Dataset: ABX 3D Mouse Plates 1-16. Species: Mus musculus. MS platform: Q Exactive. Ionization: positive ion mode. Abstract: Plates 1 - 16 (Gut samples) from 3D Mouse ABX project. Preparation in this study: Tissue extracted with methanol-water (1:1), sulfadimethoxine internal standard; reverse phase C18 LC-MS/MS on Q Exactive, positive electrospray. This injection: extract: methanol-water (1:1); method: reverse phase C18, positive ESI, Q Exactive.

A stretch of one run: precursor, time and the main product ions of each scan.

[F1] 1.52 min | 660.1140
strong (>30%): 453.0613 282.0288 264.0180
medium (5-30%): 358.6593 238.0394 169.0963 162.0555
weak (<5%): 279.1049

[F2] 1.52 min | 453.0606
strong (>30%): 282.0287 264.0182
medium (5-30%): 453.0614 256.0495 238.0390 220.0288 162.0554 120.0809
weak (<5%): 283.0327 190.0502

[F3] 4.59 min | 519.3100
strong (>30%): 519.3134 447.2932
medium (5-30%): 448.2979
weak (<5%): 86.0967

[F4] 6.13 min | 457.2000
strong (>30%): 457.2043 439.1936 172.9526 154.9417
medium (5-30%): 228.9789 210.9687 190.9631 136.9310
weak (<5%): 371.8791

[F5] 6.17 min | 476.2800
strong (>30%): 433.2334 313.2733
medium (5-30%): 476.2768 434.2362 415.2228 195.0037 120.9663

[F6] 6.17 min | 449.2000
strong (>30%): 449.1987 228.9786 210.9682 172.9525 154.9421
medium (5-30%): 190.9630 155.0109 136.9311
weak (<5%): 318.2391 316.8613 262.1844 246.9882 243.1850 219.1519

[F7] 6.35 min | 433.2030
strong (>30%): 433.2036 190.9629 172.9526 154.9420
medium (5-30%): 415.1911 228.9791 212.9837 210.9682 192.9577 136.9311

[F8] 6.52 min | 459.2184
strong (>30%): 459.2190 441.2080 172.9526 154.9418
medium (5-30%): 442.2122 228.9789 212.9834 210.9687 190.9632 136.9313

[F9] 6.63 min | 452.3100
strong (>30%): 298.3109 280.3000
medium (5-30%): 434.3034 155.0108 84.0810
weak (<5%): 269.8798 209.2130

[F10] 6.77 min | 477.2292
strong (>30%): 477.2296 228.9790 210.9683 172.9525 154.9419
medium (5-30%): 459.2194 421.2042 341.2373 246.9890 190.9630 136.9315
weak (<5%): 192.9577

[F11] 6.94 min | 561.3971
strong (>30%): 561.3983 104.1071
weak (<5%): 142.1430 86.0967

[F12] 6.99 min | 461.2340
strong (>30%): 461.2344 190.9630 172.9525 154.9416
medium (5-30%): 443.2228 228.9789 210.9681 192.9577 136.9314
weak (<5%): 274.7321 198.9679 196.0554

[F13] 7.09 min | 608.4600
strong (>30%): 184.0733 104.1071
medium (5-30%): 451.6292 157.3085 107.2087 86.0965 65.5692 60.1833 58.3030

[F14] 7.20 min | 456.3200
strong (>30%): 456.3210 321.2769
medium (5-30%): 318.0029 188.1894 169.0258 129.0849 101.9566
weak (<5%): 65.0364

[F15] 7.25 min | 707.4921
strong (>30%): 184.0735
medium (5-30%): 707.4935 186.0772 185.0777 86.0966

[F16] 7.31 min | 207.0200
strong (>30%): 133.9748 115.9643
medium (5-30%): 184.0020 165.9911 116.9723

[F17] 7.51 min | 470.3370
strong (>30%): 470.3377 321.2763
weak (<5%): 448.4634 395.8955 322.2796

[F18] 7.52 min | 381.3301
strong (>30%): 381.3304 184.0739
medium (5-30%): 363.3168 145.0429 129.0484 124.9996 113.9636 86.0968
weak (<5%): 226.1336 207.2242

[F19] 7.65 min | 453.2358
strong (>30%): 453.2354 421.2098 156.9640 62.9822
medium (5-30%): 436.1946 422.2122 418.9062 183.8774 162.9294 124.9376
weak (<5%): 65.0773

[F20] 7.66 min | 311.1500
strong (>30%): 203.0215 189.0059 185.0110 174.9903 131.0003
medium (5-30%): 309.1364 199.0265 195.0679 181.0527 170.9953 167.0370 157.0160 145.0158 143.0005

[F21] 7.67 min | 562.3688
strong (>30%): 308.1436 55.9349
medium (5-30%): 306.1280 304.1100 269.0841 256.0764 252.0801 251.0736 238.0653 151.9769 129.9712 113.9768 90.9479 72.9376

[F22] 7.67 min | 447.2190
strong (>30%): 204.9789 186.9683
medium (5-30%): 447.2174 433.2051 184.0741 183.0424 172.9529 168.9580 90.9769
weak (<5%): 155.0108

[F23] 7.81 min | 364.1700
strong (>30%): 231.0322 227.0382 225.0219 213.0223 205.0162 203.0018 191.0014 187.0060 176.9857 171.0114 159.0115 156.9958 142.9800 132.9957

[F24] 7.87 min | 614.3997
strong (>30%): 334.1593
medium (5-30%): 335.1636 332.1429 295.0999 291.1039 289.0889 278.0960 277.0896 275.0729 183.9818 151.9771 129.9718 90.9480 55.9349

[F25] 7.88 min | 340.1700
strong (>30%): 227.0378 205.0170 191.0012 176.9857
medium (5-30%): 340.1672 241.0529 201.0219 192.0034 187.0064 185.0267 172.9907 171.0112 159.0115 132.9957

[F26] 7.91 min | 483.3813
strong (>30%): 483.3819
medium (5-30%): 342.3097 341.3066 184.0731 85.0286 77.9799
weak (<5%): 460.9616 290.1846 274.8593

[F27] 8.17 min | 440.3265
strong (>30%): 440.3271
medium (5-30%): 158.0342
weak (<5%): 305.2831 104.0326 77.0328 59.0495

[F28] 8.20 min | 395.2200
strong (>30%): 349.1890 331.1779 313.1671 189.0058 177.0058 174.9902 173.0109 158.9953 116.9721
medium (5-30%): 203.0214 187.0267 145.0160 131.0002 116.9846

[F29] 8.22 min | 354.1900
strong (>30%): 331.1782 189.0059 177.0059 174.9903 173.0110 116.9846 116.9721
medium (5-30%): 203.0214 185.0108 184.0733 158.9951 157.0162 145.0159 131.0003

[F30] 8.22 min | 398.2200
strong (>30%): 351.1849 334.1753 333.1739 315.1622 191.0014 187.0068 179.0011 176.9857 175.0063 160.9909 132.9957 118.9676
medium (5-30%): 352.1896 118.9798

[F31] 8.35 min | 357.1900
strong (>30%): 115.9642
medium (5-30%): 333.8239 184.0731 133.9743 57.9353

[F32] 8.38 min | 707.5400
strong (>30%): 184.0737
medium (5-30%): 185.0772 86.0967
weak (<5%): 125.0001

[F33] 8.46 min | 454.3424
strong (>30%): 454.3427
medium (5-30%): 305.2820 172.0499
weak (<5%): 397.2354 369.2673 313.2737 300.9194 155.8608

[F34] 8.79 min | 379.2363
strong (>30%): 379.2393 308.1521 251.0820
medium (5-30%): 256.0041 184.0733
weak (<5%): 370.2455 309.1577

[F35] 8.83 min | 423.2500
strong (>30%): 377.2211 359.2093 341.1990 203.0220 189.0062 177.0061 174.9901 173.0112 158.9954 116.9720
medium (5-30%): 187.0267 185.0110 145.0163 116.9845

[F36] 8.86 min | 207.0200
strong (>30%): 133.9748 115.9643
medium (5-30%): 184.0018 165.9914 116.9723

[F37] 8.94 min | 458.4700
strong (>30%): 247.1065 246.1030
medium (5-30%): 458.4730 248.1134
weak (<5%): 170.0718 142.0653

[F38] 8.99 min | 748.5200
strong (>30%): 184.0736
medium (5-30%): 385.2737 86.0967
weak (<5%): 59.0497

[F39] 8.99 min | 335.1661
strong (>30%): 335.1674 333.1506 198.9704
medium (5-30%): 331.1353 310.3672 276.0854 227.7520 221.9863 216.9801 99.1299

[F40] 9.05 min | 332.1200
strong (>30%): 238.0010 219.9909 214.9853 196.9747
medium (5-30%): 240.2693 91.0545
weak (<5%): 194.9742

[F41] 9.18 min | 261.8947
strong (>30%): 149.0239 58.0657
medium (5-30%): 57.0704 53.9692

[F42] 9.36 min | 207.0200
strong (>30%): 133.9748 115.9643
medium (5-30%): 184.0017 165.9912 165.1140 116.9725

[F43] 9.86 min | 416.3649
strong (>30%): 191.1061 151.0757
medium (5-30%): 416.3668 350.8690 205.1203 150.0679 85.8956
weak (<5%): 263.7894 152.0824 60.0518

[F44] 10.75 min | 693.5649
strong (>30%): 693.5649
medium (5-30%): 545.8190 417.7076 353.2675 115.0372
weak (<5%): 662.5731 524.2358 300.3005 128.8553 126.1664 104.0051 101.0907

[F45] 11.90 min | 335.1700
strong (>30%): 335.1670 115.9644
medium (5-30%): 333.1525 309.3678 243.9886 237.0575 133.9751 110.0346 58.9613
